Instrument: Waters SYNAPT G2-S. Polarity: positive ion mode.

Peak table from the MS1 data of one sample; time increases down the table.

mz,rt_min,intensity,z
231.098,2.61,3.0e3,-
187.109,2.61,2.8e3,-
288.081,2.67,2.8e4,-
241.102,2.67,2.5e4,-
328.208,2.67,2.3e4,1
294.167,2.67,2.0e4,-
387.122,2.67,4.9e3,-
303.083,2.67,4.3e3,-
119.084,2.67,2.8e3,-
271.094,2.67,2.4e3,-
374.080,2.75,1.1e5,-
130.064,2.75,8.6e4,-
176.069,2.75,4.0e4,-
235.167,2.75,2.6e4,1
237.071,2.75,1.4e4,-
199.019,2.75,1.1e4,-
451.188,2.75,9.4e3,1
330.223,2.75,6.5e3,-
411.195,2.75,5.9e3,-
253.177,2.75,3.8e3,-
230.076,2.81,2.5e4,-
429.206,2.81,6.2e3,-
193.084,2.81,4.8e3,-
239.124,2.81,3.9e3,-
307.111,2.81,3.7e3,-
197.078,2.81,3.5e3,-
397.105,2.89,2.6e4,-
221.076,2.89,1.3e4,-
163.074,2.89,6.3e3,-
135.079,2.89,4.1e3,-
265.102,2.89,3.6e3,-
279.128,2.95,1.8e5,-
344.202,2.95,2.4e4,1
240.120,2.95,1.6e4,-
130.049,2.95,1.5e4,-
208.092,2.95,1.5e4,-
399.120,2.95,1.0e4,-
296.146,2.95,8.0e3,-
359.126,2.95,8.0e3,-
129.065,2.95,7.1e3,-
471.214,2.95,4.8e3,-
427.188,2.95,4.6e3,-
137.058,2.95,4.3e3,-
111.079,2.95,3.8e3,-
453.202,2.95,3.7e3,-
120.080,2.95,3.6e3,-
166.084,2.95,3.3e3,-
281.133,2.95,2.6e3,-
209.076,3.03,1.3e4,-
211.128,3.03,9.7e3,-
123.079,3.03,9.5e3,-
239.086,3.03,8.9e3,-
207.098,3.03,7.1e3,-
316.208,3.03,6.9e3,-
411.125,3.03,6.3e3,-
151.074,3.03,5.6e3,-
425.172,3.03,5.3e3,-
469.161,3.03,5.0e3,-
217.156,3.03,3.4e3,-
367.095,3.03,3.4e3,-
467.145,3.03,3.0e3,-
235.130,3.03,2.6e3,-
304.150,3.09,4.1e3,-
191.068,3.14,2.5e4,-
223.092,3.14,5.3e3,-
463.150,3.22,1.3e4,-
387.157,3.22,9.6e3,-
291.127,3.22,8.9e3,1
407.125,3.22,4.9e3,1
269.146,3.22,4.4e3,-
229.118,3.22,4.1e3,-
187.110,3.22,2.3e3,-
272.182,3.28,1.2e5,-
304.208,3.28,5.9e4,-
330.223,3.28,3.7e4,1
345.147,3.28,7.4e3,-
188.068,3.28,4.4e3,-
301.076,3.28,3.3e3,-
130.064,3.28,2.8e3,-
327.101,3.28,2.8e3,-
273.164,3.28,2.6e3,-
385.141,3.36,2.7e4,1
284.182,3.36,1.7e4,1
209.113,3.36,5.0e3,-
277.101,3.36,4.8e3,-
401.109,3.36,2.3e3,-
221.076,3.42,8.8e3,-
181.084,3.42,6.2e3,-
383.126,3.42,5.8e3,-
135.079,3.42,4.2e3,-
429.180,3.42,3.5e3,-
209.077,3.42,3.4e3,-
287.143,3.42,3.1e3,-
346.218,3.50,9.0e3,-
462.227,3.50,8.9e3,1
411.194,3.50,4.4e3,-
332.239,3.56,2.1e4,1
130.049,3.56,5.5e3,-
129.065,3.56,3.5e3,-
367.132,3.56,2.9e3,-
115.053,3.61,7.5e3,-
272.183,3.61,4.8e3,-
293.145,3.61,3.2e3,-
483.140,3.69,5.2e4,1
130.064,3.69,4.9e4,-
267.119,3.69,2.9e4,-
302.192,3.69,2.0e4,1
421.141,3.69,1.4e4,-
307.111,3.69,8.2e3,-
363.140,3.69,6.7e3,-
249.109,3.69,6.4e3,-
328.208,3.69,5.4e3,-
159.115,3.69,5.0e3,-
165.053,3.69,4.6e3,-
173.077,3.69,3.6e3,-
231.098,3.69,3.5e3,-
359.127,3.69,2.9e3,-
149.094,3.69,2.9e3,-
203.104,3.69,2.8e3,-
349.085,3.69,2.8e3,-
221.114,3.69,2.6e3,-
153.053,3.69,2.4e3,-
383.127,3.75,5.4e4,1
207.099,3.75,7.6e3,-
274.198,3.75,4.5e3,-
189.089,3.75,2.9e3,1
450.169,3.75,2.4e3,-
131.048,3.83,3.5e4,-
103.053,3.83,2.2e4,-
233.114,3.83,9.4e3,-
425.138,3.83,6.6e3,1
137.058,3.83,4.5e3,-
481.125,3.83,4.1e3,-
251.123,3.83,3.7e3,1
215.104,3.83,3.1e3,-
407.127,3.83,2.8e3,-
443.149,3.83,2.4e3,-
185.113,3.89,1.3e4,-
421.141,3.97,6.6e4,1
159.115,3.97,1.6e4,1
205.120,3.97,1.2e4,-
163.074,3.97,7.4e3,-
117.068,3.97,5.5e3,-
409.141,3.97,3.3e3,1
265.102,4.08,6.3e3,1
135.115,4.08,3.9e3,-
227.056,4.08,3.8e3,-
391.128,4.08,3.6e3,-
161.058,4.08,3.4e3,-
435.120,4.16,1.1e4,-
509.155,4.16,1.1e4,-
197.079,4.16,8.9e3,-
191.105,4.16,3.9e3,-
451.187,4.16,3.1e3,-
333.127,4.16,2.4e3,-
397.141,4.22,4.7e3,-
315.125,4.30,9.9e3,-
355.168,4.30,5.5e3,-
290.135,4.30,4.7e3,-
413.137,4.30,2.7e3,-
455.180,4.30,2.7e3,-
369.147,4.36,1.2e6,1
293.143,4.36,8.5e5,1
271.162,4.36,3.3e5,1
311.145,4.36,1.3e5,1
130.049,4.36,5.8e4,-
254.136,4.36,3.8e4,1
385.120,4.36,3.3e4,1
265.140,4.36,3.2e4,-
129.065,4.36,3.0e4,-
135.115,4.36,3.0e4,1
147.075,4.36,3.0e4,-
125.095,4.36,2.2e4,-
107.084,4.36,2.1e4,-
153.126,4.36,1.8e4,-
193.118,4.36,1.6e4,-
247.130,4.36,1.6e4,-
283.150,4.36,1.4e4,-
193.060,4.36,1.4e4,-
275.124,4.36,1.2e4,-
253.152,4.36,9.9e3,-
184.054,4.36,9.3e3,2
329.155,4.36,8.1e3,-
400.076,4.36,7.9e3,-
391.129,4.36,7.4e3,-
267.117,4.36,5.9e3,-
231.135,4.36,5.6e3,-
257.114,4.36,5.0e3,-
118.064,4.36,5.0e3,-
229.119,4.36,4.8e3,-
249.145,4.36,4.7e3,-
105.069,4.36,4.2e3,-
219.136,4.36,3.9e3,-
328.208,4.36,3.7e3,-
123.079,4.36,3.7e3,-
431.117,4.36,3.5e3,-
163.110,4.36,3.2e3,-
165.126,4.36,3.2e3,-
141.017,4.36,3.0e3,-
171.079,4.36,2.7e3,-
145.100,4.36,2.4e3,-
223.130,4.36,2.4e3,-
133.100,4.36,2.3e3,-
429.167,4.44,3.4e4,1
435.120,4.44,1.1e4,1
219.099,4.44,5.3e3,-
253.139,4.44,3.9e3,-
149.131,4.44,3.8e3,-
259.091,4.44,3.0e3,-
177.126,4.44,2.7e3,-
269.133,4.49,3.9e3,-
450.170,4.55,2.7e3,-
354.223,4.55,2.6e3,-
369.147,4.63,5.7e5,1
311.145,4.63,4.0e4,-
293.135,4.63,2.4e4,-
193.060,4.63,2.0e4,-
135.115,4.63,1.5e4,-
286.198,4.63,1.5e4,1
391.129,4.63,1.3e4,-
193.119,4.63,1.0e4,-
107.085,4.63,1.0e4,-
153.126,4.63,9.6e3,-
184.055,4.63,8.4e3,-
247.130,4.63,8.3e3,-
400.077,4.63,7.7e3,-
291.117,4.63,7.6e3,-
283.151,4.63,7.2e3,-
275.124,4.63,6.8e3,-
431.117,4.63,6.7e3,-
273.107,4.63,4.4e3,-
401.082,4.63,3.8e3,-
285.182,4.63,3.6e3,-
445.143,4.63,3.2e3,-
231.135,4.63,3.0e3,-
172.974,4.63,2.8e3,-
147.079,4.63,2.3e3,-
328.208,4.69,4.9e3,-
121.064,4.77,8.0e3,-
330.223,4.90,1.3e5,1
369.147,4.90,4.1e4,1
311.144,4.90,3.8e3,-
385.141,4.90,3.7e3,1
391.128,4.90,3.7e3,-
193.118,4.90,3.4e3,-
253.139,4.90,2.8e3,-
537.222,4.90,2.5e3,-
457.196,4.90,2.4e3,-
165.089,4.90,2.3e3,-
267.117,4.96,1.2e5,-
303.082,4.96,1.9e4,1
209.115,4.96,1.4e4,-
449.171,4.96,1.0e4,-
283.082,4.96,8.7e3,-
501.093,4.96,5.7e3,-
203.104,4.96,5.5e3,-
227.125,4.96,5.3e3,-
289.098,4.96,4.3e3,-
191.104,4.96,4.0e3,-
149.094,4.96,3.2e3,-
151.074,4.96,2.7e3,-
131.085,4.96,2.6e3,-
195.910,5.10,2.7e3,-
286.198,5.23,1.5e6,-
227.125,5.23,4.5e4,-
407.158,5.23,8.5e3,-
308.179,5.23,6.6e3,-
330.224,5.37,3.7e4,-
407.126,5.37,2.4e3,-
463.151,5.42,6.8e4,-
151.074,5.42,2.3e4,-
247.130,5.42,9.7e3,-
265.139,5.42,5.6e3,-
115.053,5.42,4.7e3,-
264.132,5.42,3.2e3,-
123.079,5.42,2.8e3,-
497.135,5.48,6.6e3,-
299.124,5.48,3.6e3,-
409.141,5.56,3.8e3,-
371.162,5.62,1.9e4,-
295.150,5.62,3.1e3,-
286.198,5.70,4.2e4,1
452.185,5.70,1.9e4,-
130.049,5.70,6.7e3,-
137.986,5.70,2.8e3,-
113.963,5.70,2.7e3,-
328.208,5.76,2.2e4,1
267.119,5.76,5.5e3,-
425.136,5.76,3.7e3,-
130.064,5.84,3.7e4,-
278.172,5.84,1.3e4,-
369.147,5.84,9.8e3,1
421.141,5.84,7.6e3,-
331.223,5.89,5.8e4,1
565.254,5.89,4.2e4,1
298.198,5.89,2.3e4,-
450.169,5.89,2.1e4,1
341.116,5.89,6.8e3,-
431.177,5.89,6.4e3,-
372.233,5.89,4.1e3,-
389.224,5.89,3.6e3,-
385.142,5.89,3.3e3,-
269.133,5.89,3.3e3,-
330.223,5.95,3.9e4,-
469.197,5.95,5.3e3,-
203.104,5.95,4.3e3,-
356.239,5.95,4.0e3,-
180.100,5.95,3.6e3,-
247.130,5.95,3.2e3,-
463.152,5.95,2.3e3,-
567.265,6.03,1.3e4,-
400.264,6.03,1.1e4,-
455.219,6.03,8.4e3,-
435.193,6.03,6.6e3,-
316.190,6.03,4.6e3,-
478.164,6.03,4.6e3,-
297.217,6.03,2.5e3,-
427.152,6.03,2.4e3,-
312.213,6.09,4.9e5,1
455.182,6.09,1.8e4,1
247.091,6.09,1.6e4,-
347.217,6.09,1.3e4,-
249.109,6.09,1.2e4,-
159.115,6.09,1.2e4,-
253.140,6.09,1.0e4,-
245.113,6.09,9.4e3,-
163.074,6.09,9.0e3,-
207.099,6.09,8.0e3,-
563.239,6.09,7.9e3,-
189.088,6.09,7.8e3,-
205.120,6.09,7.6e3,-
147.079,6.09,7.4e3,-
411.157,6.09,6.9e3,1
117.069,6.09,5.0e3,-
161.095,6.09,4.8e3,-
145.063,6.09,4.2e3,-
121.063,6.09,4.1e3,-
131.084,6.09,3.8e3,-
275.122,6.09,3.4e3,-
177.089,6.09,2.6e3,-
107.048,6.09,2.4e3,-
105.069,6.09,2.3e3,-
300.213,6.17,1.1e6,-
449.172,6.17,1.1e4,-
263.123,6.17,7.1e3,-
187.146,6.17,3.5e3,-
233.151,6.17,3.4e3,-
332.180,6.17,3.0e3,-
330.224,6.23,5.9e4,-
331.223,6.23,3.5e4,-
457.198,6.23,7.6e3,1
283.202,6.23,7.4e3,-
291.116,6.23,7.3e3,-
351.137,6.23,7.3e3,-
273.106,6.23,6.3e3,-
581.226,6.23,5.9e3,-
217.029,6.23,5.4e3,-
297.164,6.23,5.0e3,-
409.142,6.23,4.6e3,-
205.156,6.23,2.4e3,-
310.198,6.31,1.1e6,1
288.156,6.31,3.3e5,1
464.185,6.31,8.4e4,1
365.116,6.31,6.0e4,-
486.166,6.31,5.2e4,-
251.125,6.31,2.4e4,1
285.177,6.31,2.3e4,-
505.233,6.31,2.3e4,-
201.052,6.31,1.7e4,-
203.068,6.31,1.5e4,-
271.202,6.31,1.2e4,-
199.019,6.31,1.1e4,-
253.192,6.31,9.0e3,-
535.243,6.31,7.7e3,1
121.100,6.31,7.6e3,-
149.095,6.31,7.0e3,-
237.108,6.31,5.6e3,-
531.198,6.31,4.4e3,-
133.100,6.31,4.0e3,-
165.089,6.31,3.7e3,-
387.156,6.31,3.7e3,-
383.163,6.31,3.1e3,-
317.132,6.31,3.1e3,-
167.105,6.31,3.0e3,-
360.179,6.31,2.8e3,-
239.161,6.31,2.7e3,-
115.053,6.31,2.7e3,-
151.110,6.31,2.5e3,-
172.974,6.31,2.4e3,-
179.105,6.31,2.4e3,-
289.216,6.37,2.1e4,-
350.228,6.37,8.0e3,-
333.239,6.37,3.5e3,-
123.116,6.37,3.4e3,-
412.279,6.37,3.3e3,-
235.129,6.37,2.4e3,-
336.212,6.43,2.3e4,-
367.132,6.43,1.9e4,1
453.167,6.43,7.2e3,-
354.223,6.43,5.4e3,-
